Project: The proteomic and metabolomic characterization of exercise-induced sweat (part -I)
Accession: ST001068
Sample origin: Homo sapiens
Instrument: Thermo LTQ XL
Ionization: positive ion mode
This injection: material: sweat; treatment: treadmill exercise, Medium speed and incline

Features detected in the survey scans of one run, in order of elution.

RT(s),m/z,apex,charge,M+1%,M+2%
1002,72.081,1.1e5,-,-,-
1003,83.060,1.3e5,-,-,-
1006,86.096,1.3e5,-,-,-
1006,74.060,9.9e4,-,-,-
1009,87.091,1.2e5,-,-,-
1012,83.060,1.2e5,-,-,-
1013,186.866,1.3e5,-,-,-
1013,124.087,1.2e5,-,-,-
1016,73.076,1.0e5,-,-,-
1018,87.091,1.1e5,-,-,-
1019,139.118,1.0e5,-,-,-
1019,186.868,1.3e5,-,-,-
1021,73.076,8.6e4,-,-,-
1024,70.065,1.1e5,-,-,-
1024,87.091,1.3e5,-,-,-
1028,86.096,1.3e5,-,-,-
1031,87.092,1.0e5,-,-,-
1035,74.060,1.3e5,-,-,-
1036,83.060,1.2e5,-,-,-
1037,409.153,1.1e5,-,-,-
1040,70.065,7.3e4,-,-,-
1040,83.060,9.7e4,-,-,-
1042,186.868,1.3e5,-,-,-
1042,74.060,1.3e5,-,-,-
1042,124.087,1.3e5,-,-,-
1044,87.091,1.1e5,-,-,-
1049,73.076,9.9e4,-,-,-
1055,83.060,1.2e5,-,-,-
1055,195.123,1.2e5,-,-,-
1056,186.857,1.2e5,-,-,-
1057,124.087,1.1e5,-,-,-
1058,72.081,1.0e5,-,-,-
1061,195.123,1.3e5,-,-,-
1062,217.104,1.1e5,-,-,-
1063,70.065,1.1e5,-,-,-
1064,87.092,9.4e4,-,-,-
1066,87.091,8.9e4,-,-,-
1067,86.096,1.3e5,-,-,-
1070,124.087,1.3e5,-,-,-
1073,186.863,1.3e5,-,-,-
1075,124.087,1.3e5,-,-,-
1075,73.076,9.4e4,-,-,-
1077,86.096,1.4e5,-,-,-
1082,195.123,9.8e4,-,-,-
1086,73.076,9.4e4,-,-,-
1089,86.096,1.3e5,-,-,-
1089,186.885,1.2e5,-,-,-
1092,186.865,1.2e5,-,-,-
1092,124.087,1.2e5,-,-,-
1094,86.096,1.3e5,-,-,-
1094,195.123,1.0e5,-,-,-
1097,86.096,1.0e5,-,-,-
1097,116.070,1.3e5,-,-,-
1097,186.856,9.3e4,-,-,-
1101,195.123,8.5e4,-,-,-
1105,83.060,8.6e4,-,-,-
1106,74.060,1.1e5,-,-,-
1106,124.087,1.3e5,-,-,-
1106,217.104,1.2e5,-,-,-
1107,139.119,9.5e4,-,-,-
1112,86.096,1.3e5,-,-,-
1114,87.091,1.1e5,-,-,-
1117,124.087,1.2e5,-,-,-
1117,195.123,9.6e4,-,-,-
1118,72.081,8.3e4,-,-,-
1119,217.104,8.8e4,-,-,-
1120,87.091,1.2e5,-,-,-
1122,186.874,1.3e5,-,-,-
1122,87.091,1.1e5,-,-,-
1122,124.087,9.2e4,-,-,-
1123,73.076,1.2e5,-,-,-
1123,195.123,1.2e5,-,-,-
1125,124.087,1.2e5,-,-,-
1126,195.121,1.2e5,-,-,-
1126,86.096,1.2e5,-,-,-
1128,186.882,1.3e5,-,-,-
1129,86.096,1.1e5,-,-,-
1129,72.081,8.8e4,-,-,-
1132,124.086,1.2e5,-,-,-
1134,83.061,9.8e4,-,-,-
1135,87.092,1.2e5,-,-,-
1136,186.887,1.4e5,-,-,-
1137,217.105,1.2e5,-,-,-
1138,87.092,1.1e5,-,-,-
1139,195.122,1.0e5,-,-,-
1140,87.091,1.3e5,-,-,-
1141,186.880,1.3e5,-,-,-
1143,195.123,8.1e4,-,-,-
1147,72.080,8.5e4,-,-,-
1147,124.086,1.2e5,-,-,-
1148,75.099,8.5e4,-,-,-
1149,195.122,1.0e5,-,-,-
1151,86.096,1.2e5,-,-,-
1152,186.859,1.2e5,-,-,-
1154,195.123,9.1e4,-,-,-
1157,87.092,1.0e5,-,-,-
1159,86.096,1.1e5,-,-,-
1166,186.857,1.3e5,-,-,-
1166,124.087,9.7e4,-,-,-
1167,83.060,9.9e4,-,-,-
1171,124.086,1.3e5,-,-,-
1172,86.096,1.2e5,-,-,-
1174,195.122,1.3e5,-,-,-
1177,87.091,1.3e5,-,-,-
1177,186.852,1.1e5,-,-,-
1180,86.096,1.2e5,-,-,-
1180,124.086,1.4e5,-,-,-
1183,186.864,1.2e5,-,-,-
1184,124.087,1.3e5,-,-,-
1188,72.081,8.2e4,-,-,-
1191,73.076,9.6e4,-,-,-
1193,83.060,9.4e4,-,-,-
1193,86.096,1.2e5,-,-,-
1195,87.091,1.1e5,-,-,-
1195,124.087,1.0e5,-,-,-
1198,124.087,1.2e5,-,-,-
1199,86.096,1.1e5,-,-,-
1200,87.091,1.2e5,-,-,-
1201,70.065,8.4e4,-,-,-
1203,87.091,1.1e5,-,-,-
1207,124.087,1.2e5,-,-,-
1208,83.060,9.4e4,-,-,-
1209,73.076,9.1e4,-,-,-
1210,90.054,1.3e5,-,-,-
1211,83.060,8.4e4,-,-,-
1214,87.091,1.1e5,-,-,-
1215,86.096,9.5e4,-,-,-
1215,186.870,1.4e5,-,-,-
1217,90.055,1.1e5,-,-,-
1218,87.092,9.9e4,-,-,-
1221,83.060,1.1e5,-,-,-
1221,86.096,9.1e4,-,-,-
1223,124.087,9.9e4,-,-,-
1225,86.096,1.4e5,-,-,-
1226,195.122,1.0e5,-,-,-
1228,86.096,9.4e4,-,-,-
1229,186.867,1.3e5,-,-,-
1229,124.087,1.2e5,-,-,-
1235,73.076,8.7e4,-,-,-
1236,74.060,1.1e5,-,-,-
1236,83.060,7.2e4,-,-,-
1238,186.863,1.2e5,-,-,-
1241,87.092,1.1e5,-,-,-
1245,90.055,1.3e5,-,-,-
1245,83.060,9.4e4,-,-,-
1246,86.096,1.0e5,-,-,-
1248,124.087,1.3e5,-,-,-
1248,87.091,1.0e5,-,-,-
1250,86.096,8.7e4,-,-,-
1253,87.091,1.3e5,-,-,-
1261,124.087,1.3e5,-,-,-
1261,74.060,1.3e5,-,-,-
1262,90.055,1.1e5,-,-,-
1263,86.096,1.2e5,-,-,-
1264,83.060,9.6e4,-,-,-
1265,217.104,7.3e4,-,-,-
1266,86.096,1.0e5,-,-,-
1267,195.122,8.5e4,-,-,-
1269,72.081,1.1e5,-,-,-
1269,73.076,8.7e4,-,-,-
1270,87.091,1.1e5,-,-,-
1270,70.065,7.5e4,-,-,-
1272,186.879,1.2e5,-,-,-
1272,86.096,1.2e5,-,-,-
1273,90.055,1.3e5,-,-,-
1274,86.096,1.1e5,-,-,-
1274,186.863,1.2e5,-,-,-
1275,87.092,1.3e5,-,-,-
1275,90.055,1.2e5,-,-,-
1277,74.060,1.2e5,-,-,-
1278,90.055,1.3e5,-,-,-
1279,83.060,6.9e4,-,-,-
1279,195.123,1.2e5,-,-,-
1279,87.091,1.3e5,-,-,-
1282,90.054,1.1e5,-,-,-
1283,86.096,1.1e5,-,-,-
1285,186.854,1.1e5,-,-,-
1285,195.123,1.1e5,-,-,-
1287,124.087,1.2e5,-,-,-
